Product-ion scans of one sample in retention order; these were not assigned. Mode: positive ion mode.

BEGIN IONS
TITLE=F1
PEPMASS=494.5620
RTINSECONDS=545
95.082 4
98.982 30
185.010 4
187.032 5
213.242 4
267.172 8
268.174 6
270.340 4
291.132 4
315.188 4
435.356 8
453.346 9
457.330 4
494.565 100
END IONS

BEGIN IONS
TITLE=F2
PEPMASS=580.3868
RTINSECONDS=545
81.031 13
117.089 34
157.120 13
158.121 10
233.173 15
244.164 17
255.223 15
271.096 12
282.284 25
327.340 11
577.537 12
578.340 11
578.377 13
580.388 100
END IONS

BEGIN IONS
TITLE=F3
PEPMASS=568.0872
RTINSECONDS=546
117.090 6
175.132 6
281.296 11
282.279 100
283.282 23
299.304 15
300.310 7
309.323 14
310.309 95
311.313 24
327.338 12
328.344 7
565.568 84
566.572 36
END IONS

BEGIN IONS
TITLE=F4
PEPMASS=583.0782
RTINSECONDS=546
81.028 9
117.088 38
157.119 8
215.145 13
225.170 11
233.170 21
280.271 11
302.211 8
310.317 10
580.389 100
580.546 18
580.901 26
581.274 17
581.399 22
END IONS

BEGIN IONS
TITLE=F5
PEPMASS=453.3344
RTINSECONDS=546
89.062 9
98.982 9
117.090 11
127.145 8
175.106 6
183.166 7
187.034 54
191.046 7
199.163 15
203.119 9
283.823 8
435.366 6
451.224 7
453.332 100
END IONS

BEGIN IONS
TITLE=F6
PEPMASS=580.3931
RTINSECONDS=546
81.030 20
117.090 29
175.133 17
186.961 13
244.173 21
255.229 34
256.230 16
270.283 17
283.261 14
349.264 14
359.253 13
424.258 12
578.557 13
580.388 100
END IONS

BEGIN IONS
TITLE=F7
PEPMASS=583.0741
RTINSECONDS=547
117.089 46
175.133 20
186.131 16
233.171 15
255.157 18
273.181 16
280.272 21
296.256 18
579.557 23
580.279 16
580.389 100
580.564 15
580.891 89
581.385 21
END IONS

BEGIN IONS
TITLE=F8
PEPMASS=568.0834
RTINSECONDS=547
117.091 11
175.131 7
233.172 4
281.294 15
282.278 100
283.280 16
299.304 23
309.327 13
310.311 83
311.312 26
312.317 4
327.334 20
565.568 86
566.569 36
END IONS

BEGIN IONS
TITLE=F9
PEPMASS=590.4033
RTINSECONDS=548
81.030 9
87.044 22
117.091 17
215.142 14
286.855 8
309.322 7
310.313 13
438.285 6
532.421 7
545.800 7
587.440 6
587.547 100
588.509 8
588.568 43
END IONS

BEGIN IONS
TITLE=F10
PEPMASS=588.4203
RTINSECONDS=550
87.044 25
117.089 80
136.103 25
157.125 39
274.187 36
304.268 30
310.314 48
400.965 29
447.312 39
558.018 55
585.417 100
585.913 47
586.051 43
586.420 26
END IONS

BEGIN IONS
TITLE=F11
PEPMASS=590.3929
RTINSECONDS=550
108.089 7
117.087 7
124.006 7
154.129 15
177.055 9
215.161 9
247.831 6
310.310 12
509.301 7
587.421 8
587.554 100
588.262 7
588.397 12
588.555 67
END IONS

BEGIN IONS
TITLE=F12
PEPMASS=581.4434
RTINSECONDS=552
117.091 8
123.117 6
224.235 7
239.273 7
247.153 7
272.987 6
281.044 6
282.280 14
323.301 6
447.294 11
465.367 6
579.240 9
579.393 9
581.439 100
END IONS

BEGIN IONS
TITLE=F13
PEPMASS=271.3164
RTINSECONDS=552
85.100 89
95.082 17
189.111 14
271.317 100
END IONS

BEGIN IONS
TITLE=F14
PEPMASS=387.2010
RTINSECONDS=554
83.081 7
108.085 12
168.063 6
182.887 7
207.030 5
207.205 9
227.093 6
284.820 5
321.015 7
341.181 12
351.358 8
385.161 10
385.254 27
387.198 100
END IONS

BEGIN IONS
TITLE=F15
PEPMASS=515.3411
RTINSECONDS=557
81.031 50
81.069 44
98.984 59
169.045 41
190.910 53
249.154 56
275.109 48
283.255 47
291.833 67
431.720 45
476.395 63
512.499 100
513.368 95
513.508 63
END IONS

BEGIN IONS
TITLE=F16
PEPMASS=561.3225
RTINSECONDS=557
124.085 18
200.912 8
282.280 60
299.302 20
309.318 12
310.274 7
310.310 100
311.308 7
327.334 10
457.274 6
517.320 13
559.381 76
559.554 7
561.322 95
END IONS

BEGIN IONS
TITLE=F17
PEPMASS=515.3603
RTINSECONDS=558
83.064 8
98.983 10
162.905 11
217.190 10
283.263 14
290.828 6
313.190 6
317.018 13
347.136 7
469.311 15
498.426 8
513.354 17
513.416 13
515.361 100
END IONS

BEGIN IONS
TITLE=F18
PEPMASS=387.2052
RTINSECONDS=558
82.035 18
125.094 11
137.121 11
185.136 17
283.156 14
285.110 14
300.039 17
338.373 10
341.186 15
341.272 31
342.191 13
385.212 23
385.258 100
385.349 14
END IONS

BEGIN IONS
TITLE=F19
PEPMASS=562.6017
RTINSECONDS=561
281.296 28
282.276 100
283.283 13
299.307 35
309.320 6
310.309 92
311.307 10
327.334 13
328.345 8
457.274 8
559.382 39
559.521 12
560.318 10
560.385 19
END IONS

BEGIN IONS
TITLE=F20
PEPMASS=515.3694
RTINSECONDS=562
167.054 50
172.116 52
175.127 75
185.939 68
191.894 80
208.915 98
246.142 50
283.267 89
327.201 50
330.207 59
350.997 64
512.536 100
513.378 55
513.497 84
END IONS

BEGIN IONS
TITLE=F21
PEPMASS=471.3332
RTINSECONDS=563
96.045 8
129.151 8
140.078 6
172.139 5
193.191 10
284.819 7
311.305 6
357.952 6
364.053 6
453.996 9
468.378 8
469.200 9
469.381 6
471.326 100
END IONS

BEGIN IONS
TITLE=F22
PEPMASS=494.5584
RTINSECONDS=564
98.983 100
142.171 21
161.105 20
233.115 14
240.265 14
267.163 14
267.191 15
317.216 22
327.132 21
422.486 18
437.212 14
457.353 14
478.505 16
492.282 15
END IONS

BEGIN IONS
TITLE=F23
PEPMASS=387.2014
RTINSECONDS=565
98.101 6
218.990 6
245.910 9
283.149 8
291.285 9
297.133 6
341.190 20
342.788 9
344.203 6
368.389 5
385.193 8
385.254 33
385.356 11
387.196 100
END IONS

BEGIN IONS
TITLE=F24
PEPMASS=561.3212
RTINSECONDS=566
88.047 6
89.057 6
124.087 33
133.085 9
177.112 6
189.046 9
282.280 51
310.304 20
311.318 6
324.288 6
558.382 12
559.381 96
559.545 20
561.322 100
END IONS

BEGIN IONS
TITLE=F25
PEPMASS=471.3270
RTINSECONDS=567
138.053 4
229.100 10
233.221 6
362.755 5
386.094 6
419.226 7
454.166 7
467.194 6
467.719 5
468.351 4
468.543 4
469.191 6
469.287 4
471.330 100
END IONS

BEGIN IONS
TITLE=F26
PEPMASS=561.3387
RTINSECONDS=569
155.084 9
197.800 8
281.297 12
282.277 24
284.276 9
299.317 8
309.320 13
310.251 9
310.307 22
327.334 10
515.314 8
537.353 7
559.381 100
559.511 13
END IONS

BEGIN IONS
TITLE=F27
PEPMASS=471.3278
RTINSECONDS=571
283.172 7
289.149 8
311.170 4
328.991 8
349.160 5
353.288 5
354.270 9
407.233 5
410.168 5
468.529 8
469.245 6
469.296 11
469.361 11
471.330 100
END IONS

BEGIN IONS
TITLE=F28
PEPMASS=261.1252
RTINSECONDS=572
123.115 62
188.068 100
203.067 64
END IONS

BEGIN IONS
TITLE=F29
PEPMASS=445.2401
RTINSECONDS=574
149.091 3
178.091 3
207.033 4
211.833 4
287.874 3
299.316 4
327.208 4
328.200 3
399.259 9
400.166 3
443.061 4
443.299 40
443.337 35
445.238 100
END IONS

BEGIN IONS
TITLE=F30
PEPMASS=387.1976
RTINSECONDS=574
97.064 8
99.078 9
114.088 5
175.091 6
220.860 6
328.275 7
341.193 10
342.201 6
345.426 8
371.215 7
385.185 7
385.256 36
385.292 14
387.194 100
END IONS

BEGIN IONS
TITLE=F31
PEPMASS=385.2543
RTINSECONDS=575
83.089 10
217.069 15
249.258 26
268.218 20
293.055 13
338.335 19
339.331 12
341.197 13
383.198 17
383.275 95
383.448 21
385.253 100
END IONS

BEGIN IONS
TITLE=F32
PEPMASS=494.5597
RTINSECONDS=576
98.984 14
121.098 4
137.060 5
176.151 3
267.173 13
271.318 3
277.827 4
282.972 5
404.834 3
489.795 3
491.394 5
491.444 4
492.533 5
494.566 100
END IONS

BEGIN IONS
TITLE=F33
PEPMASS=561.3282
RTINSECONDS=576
117.083 4
130.115 5
190.903 4
270.271 5
282.280 14
292.302 4
310.305 12
327.331 5
370.043 5
515.317 12
558.404 5
559.381 90
559.531 13
561.325 100
END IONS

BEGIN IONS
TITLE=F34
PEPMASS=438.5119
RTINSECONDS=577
85.103 5
87.043 8
90.977 5
96.037 4
98.983 93
133.083 4
177.161 6
227.206 6
290.898 4
311.981 4
431.936 3
436.205 4
436.364 5
438.506 100
END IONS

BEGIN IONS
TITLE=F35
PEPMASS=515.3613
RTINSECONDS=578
120.086 25
228.224 26
229.224 40
256.268 30
311.302 28
357.187 25
377.224 25
469.328 32
472.294 27
512.393 25
512.507 100
513.351 29
513.468 33
513.497 43
END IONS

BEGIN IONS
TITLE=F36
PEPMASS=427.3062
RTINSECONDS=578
90.974 6
184.098 7
203.094 4
210.070 5
411.315 8
425.229 5
425.275 4
427.301 100
END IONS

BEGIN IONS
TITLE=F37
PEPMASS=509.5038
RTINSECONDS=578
158.125 7
177.122 10
254.248 53
271.274 9
273.034 8
282.282 28
283.250 7
331.344 9
446.482 7
506.334 11
506.531 13
507.321 28
507.518 24
509.507 100
END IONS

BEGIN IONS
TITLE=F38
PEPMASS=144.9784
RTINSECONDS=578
121.965 100
131.963 28
END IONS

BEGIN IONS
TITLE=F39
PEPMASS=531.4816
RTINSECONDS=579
130.824 7
139.077 6
190.869 11
197.074 9
206.870 9
220.862 5
310.310 9
398.363 9
479.267 25
529.332 15
529.371 7
529.436 9
529.527 8
531.482 100
END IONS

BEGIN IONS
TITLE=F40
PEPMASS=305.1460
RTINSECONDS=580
80.948 100
217.192 79
276.116 94
303.106 94
303.167 67
END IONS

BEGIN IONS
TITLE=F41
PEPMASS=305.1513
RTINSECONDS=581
80.942 6
193.089 8
263.039 10
270.134 5
277.080 5
303.104 7
303.144 15
305.155 100
END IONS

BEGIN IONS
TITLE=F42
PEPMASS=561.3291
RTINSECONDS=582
124.085 8
227.172 7
233.179 5
310.320 10
393.213 7
443.033 5
445.253 6
469.305 6
515.339 9
538.342 6
547.342 6
559.378 100
559.506 28
561.331 91
END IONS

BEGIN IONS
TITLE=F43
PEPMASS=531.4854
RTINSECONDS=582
80.948 6
155.083 6
191.062 6
192.909 9
205.089 8
230.227 10
302.289 6
352.329 10
399.366 7
443.408 6
529.299 8
529.428 9
529.477 7
531.480 100
END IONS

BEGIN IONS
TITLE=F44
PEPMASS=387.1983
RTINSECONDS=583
82.943 3
100.075 3
119.082 3
122.095 4
147.108 3
168.078 3
282.769 4
340.347 5
341.186 5
384.289 3
385.172 3
385.256 40
385.299 7
387.198 100
END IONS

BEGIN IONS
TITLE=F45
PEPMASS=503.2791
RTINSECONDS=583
111.116 7
173.057 4
175.133 4
249.146 4
254.238 5
297.169 4
337.089 3
374.155 4
421.211 4
457.251 7
458.238 4
472.212 4
501.339 14
503.283 100
END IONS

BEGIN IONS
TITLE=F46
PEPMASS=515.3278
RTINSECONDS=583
283.259 39
301.291 43
329.004 50
341.330 46
369.226 44
391.226 39
401.204 44
425.056 65
475.303 59
475.835 39
507.039 39
512.386 100
513.346 65
513.426 52
END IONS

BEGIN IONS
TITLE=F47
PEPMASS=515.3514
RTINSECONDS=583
90.975 3
133.087 3
227.254 3
273.228 5
283.265 6
311.295 3
365.291 5
427.265 3
448.959 4
489.745 3
512.358 5
512.503 5
513.372 3
515.350 100
END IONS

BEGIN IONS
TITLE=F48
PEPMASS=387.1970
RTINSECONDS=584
133.082 4
277.081 6
297.084 8
304.977 10
341.193 7
367.071 5
368.387 5
371.232 6
385.219 8
385.256 24
385.299 27
385.345 6
387.202 100
END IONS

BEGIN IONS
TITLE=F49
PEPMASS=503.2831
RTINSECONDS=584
167.080 5
195.105 5
220.962 4
344.979 4
381.300 4
399.234 5
440.238 5
444.229 5
457.278 13
473.142 6
500.385 5
500.514 4
501.321 12
503.285 100
END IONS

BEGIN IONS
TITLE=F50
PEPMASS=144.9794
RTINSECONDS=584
87.043 4
90.929 4
121.965 100
123.960 4
131.959 12
144.979 32
END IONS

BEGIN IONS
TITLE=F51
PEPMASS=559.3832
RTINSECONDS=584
87.046 11
140.041 5
175.118 6
177.112 6
277.218 7
285.116 5
429.291 5
436.201 6
473.269 5
515.314 8
516.319 6
556.364 7
556.816 5
559.377 100
END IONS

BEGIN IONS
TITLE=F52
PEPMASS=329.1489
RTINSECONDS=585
162.906 6
248.859 5
268.094 9
273.093 8
283.151 10
284.177 7
286.303 6
309.164 11
327.187 16
329.153 100
END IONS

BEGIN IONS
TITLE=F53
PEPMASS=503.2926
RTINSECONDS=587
154.053 34
226.119 34
241.105 85
269.219 47
274.925 44
328.205 37
388.158 36
400.239 78
422.378 47
437.197 36
457.277 100
458.296 34
501.383 44
501.506 92
END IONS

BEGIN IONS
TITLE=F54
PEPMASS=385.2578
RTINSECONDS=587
124.117 20
217.076 15
232.129 20
309.143 16
338.339 11
341.195 61
367.267 25
382.318 10
383.239 17
383.272 100
383.331 20
383.441 21
385.258 99
END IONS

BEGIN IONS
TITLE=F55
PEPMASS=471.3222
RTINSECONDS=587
127.054 5
140.977 5
193.033 7
304.982 4
335.178 4
349.177 5
411.215 3
464.141 3
468.546 12
469.191 3
469.306 8
471.327 100
END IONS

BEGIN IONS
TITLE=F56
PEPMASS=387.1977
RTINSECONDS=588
84.051 5
301.990 4
334.160 5
341.193 9
369.176 3
385.255 40
385.335 5
387.198 100
END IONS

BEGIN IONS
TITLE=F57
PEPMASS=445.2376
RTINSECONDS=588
107.965 12
120.091 5
145.019 4
168.075 4
276.037 5
341.209 8
399.233 16
400.225 5
442.980 4
443.152 5
443.254 10
443.294 31
443.329 31
445.242 100
END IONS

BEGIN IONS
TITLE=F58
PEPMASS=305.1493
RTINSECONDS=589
80.051 7
105.067 12
113.061 11
210.876 4
302.196 4
303.139 14
305.151 100
END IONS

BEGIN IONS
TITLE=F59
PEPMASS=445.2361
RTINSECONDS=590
107.962 5
140.030 4
223.132 4
281.167 5
316.962 3
345.270 4
357.184 3
385.180 3
400.231 4
402.893 5
403.191 4
443.296 34
443.340 25
445.240 100
END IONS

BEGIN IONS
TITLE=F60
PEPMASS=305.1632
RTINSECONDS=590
232.201 23
303.137 100
END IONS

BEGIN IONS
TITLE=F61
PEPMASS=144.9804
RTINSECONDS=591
102.075 8
121.965 100
131.960 21
144.981 44
END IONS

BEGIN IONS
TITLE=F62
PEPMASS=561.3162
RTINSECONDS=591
89.057 6
226.951 6
256.058 6
282.280 15
310.302 11
327.329 7
333.122 8
351.271 6
410.803 6
515.315 12
558.806 6
559.302 6
559.382 100
559.519 21
END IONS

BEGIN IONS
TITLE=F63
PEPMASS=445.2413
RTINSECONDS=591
159.121 5
184.201 6
184.890 6
210.887 5
226.111 7
229.022 7
270.959 5
341.203 8
399.229 10
442.396 5
443.221 5
443.298 27
443.334 26
445.240 100
END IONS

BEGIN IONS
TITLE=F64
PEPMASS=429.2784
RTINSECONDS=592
81.069 9
90.975 7
151.077 11
155.173 9
165.088 6
191.171 7
226.954 10
302.103 8
371.179 13
388.160 8
415.669 11
427.163 12
427.307 100
429.276 53
END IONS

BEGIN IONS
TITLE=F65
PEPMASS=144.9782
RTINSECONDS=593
99.063 3
121.965 100
131.960 33
144.980 43
END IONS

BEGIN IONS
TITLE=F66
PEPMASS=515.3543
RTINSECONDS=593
162.996 7
171.137 10
190.903 12
284.254 8
390.951 10
395.658 12
467.355 7
497.348 9
512.360 7
512.484 6
512.515 12
513.340 11
513.494 10
515.351 100
END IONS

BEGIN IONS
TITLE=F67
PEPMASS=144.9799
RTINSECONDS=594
85.034 3
121.964 100
131.930 4
131.961 29
144.981 24
END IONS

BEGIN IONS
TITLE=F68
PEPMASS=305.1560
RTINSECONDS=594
151.076 5
303.147 12
305.157 100
END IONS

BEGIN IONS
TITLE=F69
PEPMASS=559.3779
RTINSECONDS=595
87.042 25
203.126 15
392.947 6
447.110 5
512.377 7
515.322 8
538.502 6
556.353 8
556.827 5
557.369 16
557.416 7
557.512 5
557.847 4
559.380 100
END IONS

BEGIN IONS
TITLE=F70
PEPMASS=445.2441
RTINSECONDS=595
140.071 5
144.105 3
221.228 5
283.884 3
341.199 3
346.192 2
399.224 6
400.233 4
443.243 7
443.294 24
443.328 25
445.239 100
END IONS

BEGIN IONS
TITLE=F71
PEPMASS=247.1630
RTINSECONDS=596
103.067 4
124.086 100
125.087 4
148.086 6
165.113 16
189.117 5
206.137 6
207.137 5
247.166 29
END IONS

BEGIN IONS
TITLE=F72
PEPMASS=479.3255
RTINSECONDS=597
98.984 11
124.938 8
227.194 9
242.889 9
258.246 10
311.121 8
344.818 6
381.333 8
409.045 8
409.136 5
443.331 8
476.518 6
477.355 6
479.324 100
END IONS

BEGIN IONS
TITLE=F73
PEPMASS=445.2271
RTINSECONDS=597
107.965 14
140.042 11
149.044 11
255.140 11
326.892 9
341.196 12
399.226 19
443.299 100
443.334 69
END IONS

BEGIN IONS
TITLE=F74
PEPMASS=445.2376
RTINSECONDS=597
117.079 4
225.038 4
396.879 3
399.233 15
400.252 3
402.287 4
404.981 8
443.144 4
443.299 34
443.328 20
445.240 100
END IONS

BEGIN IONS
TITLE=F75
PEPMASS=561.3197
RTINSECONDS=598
90.972 9
190.905 6
282.272 5
285.184 10
310.309 13
311.318 6
394.192 5
415.288 5
457.280 8
515.316 10
516.327 7
559.377 100
559.509 16
561.323 78
END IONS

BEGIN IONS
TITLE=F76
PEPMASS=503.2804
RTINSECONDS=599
142.938 8
143.090 9
285.821 4
332.961 5
337.969 5
365.960 6
400.174 4
437.199 5
456.911 4
457.277 13
458.296 4
499.072 4
501.328 17
503.280 100
END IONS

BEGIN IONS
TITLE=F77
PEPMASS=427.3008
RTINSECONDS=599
90.975 13
107.966 4
177.117 3
290.955 4
301.128 4
312.324 4
339.234 3
362.850 4
387.949 4
392.319 4
410.275 5
424.447 10
425.456 14
427.300 100
END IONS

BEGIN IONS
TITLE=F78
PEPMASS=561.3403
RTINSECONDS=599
90.980 6
187.099 7
202.042 6
282.282 7
304.988 7
310.317 15
457.278 7
515.310 11
516.330 8
558.266 7
559.181 7
559.328 6
559.381 100
559.517 26
END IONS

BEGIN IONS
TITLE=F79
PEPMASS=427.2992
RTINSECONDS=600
90.976 5
141.067 5
141.138 6
162.995 6
230.072 8
258.892 6
284.312 8
311.931 5
339.224 5
408.384 6
424.441 10
425.207 5
425.443 5
427.304 100
END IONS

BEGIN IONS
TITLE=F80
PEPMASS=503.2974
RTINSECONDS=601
210.899 80
222.135 43
310.124 47
331.169 33
341.190 75
345.106 47
397.253 33
399.228 40
442.989 40
453.446 37
457.269 85
458.292 65
501.272 42
501.314 100
END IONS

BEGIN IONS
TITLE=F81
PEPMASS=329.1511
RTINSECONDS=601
90.975 18
114.088 11
179.177 8
190.899 7
191.885 11
252.992 7
259.125 8
280.823 11
283.148 10
286.302 10
302.825 6
324.057 7
327.376 10
329.155 100
END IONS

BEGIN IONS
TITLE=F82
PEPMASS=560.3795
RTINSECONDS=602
81.030 14
149.128 15
177.068 18
232.130 21
276.155 19
284.305 21
357.181 20
435.180 17
457.275 23
492.971 15
515.317 25
557.367 50
557.622 16
560.388 100
END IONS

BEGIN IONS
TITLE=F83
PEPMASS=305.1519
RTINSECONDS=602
138.904 5
162.067 6
163.910 5
218.908 4
303.096 4
303.136 4
303.317 10
305.155 100
END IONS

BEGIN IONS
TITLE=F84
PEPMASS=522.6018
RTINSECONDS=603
87.055 5
185.136 3
190.172 3
190.899 4
205.098 3
208.920 3
225.042 2
229.163 3
238.151 3
281.906 4
479.333 5
511.769 3
520.580 4
522.596 100
END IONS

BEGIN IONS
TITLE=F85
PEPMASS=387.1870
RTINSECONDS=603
80.946 12
90.980 26
133.979 15
165.052 15
209.139 10
284.058 23
313.192 10
329.159 12
341.203 15
384.284 30
385.223 22
385.260 100
385.329 10
END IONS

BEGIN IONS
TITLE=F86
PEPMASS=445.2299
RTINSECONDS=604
85.026 19
118.047 12
165.090 18
189.042 20
209.012 13
236.054 14
275.979 13
309.280 20
370.190 14
398.455 12
399.233 73
401.963 19
440.427 15
443.300 100
END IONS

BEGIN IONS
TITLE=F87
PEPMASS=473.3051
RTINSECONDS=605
98.983 6
172.983 5
217.145 5
283.256 4
330.986 6
337.240 3
339.178 4
399.278 4
427.250 4
459.283 4
471.074 3
471.270 5
471.330 100
473.302 23
END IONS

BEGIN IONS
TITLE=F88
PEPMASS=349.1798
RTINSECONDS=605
93.067 6
98.983 8
161.130 6
191.173 5
227.191 9
289.110 8
333.235 5
347.131 7
347.157 8
349.184 100
END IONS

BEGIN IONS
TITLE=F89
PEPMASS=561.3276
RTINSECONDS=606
97.098 3
223.095 4
282.274 4
306.202 3
310.309 4
422.963 4
437.190 4
457.277 5
515.324 3
516.320 4
558.999 3
559.381 69
559.523 21
561.324 100
END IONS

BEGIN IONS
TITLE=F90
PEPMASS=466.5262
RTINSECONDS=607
89.056 69
123.119 89
133.097 75
151.091 61
158.962 72
221.135 61
238.047 64
239.143 100
345.238 58
384.955 53
398.980 67
405.262 47
451.339 67
464.011 67
END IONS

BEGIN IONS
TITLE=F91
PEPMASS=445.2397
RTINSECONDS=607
115.073 5
159.967 5
206.883 3
216.931 6
341.191 8
357.197 3
399.236 5
404.974 3
442.361 6
442.395 3
442.497 3
443.243 3
443.298 23
445.241 100
END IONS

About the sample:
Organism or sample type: Homo sapiens
Instrument: maXis
Study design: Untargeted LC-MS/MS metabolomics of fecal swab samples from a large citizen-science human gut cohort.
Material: feces
Extract: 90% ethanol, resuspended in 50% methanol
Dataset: AmericanGut3K dataset
Repository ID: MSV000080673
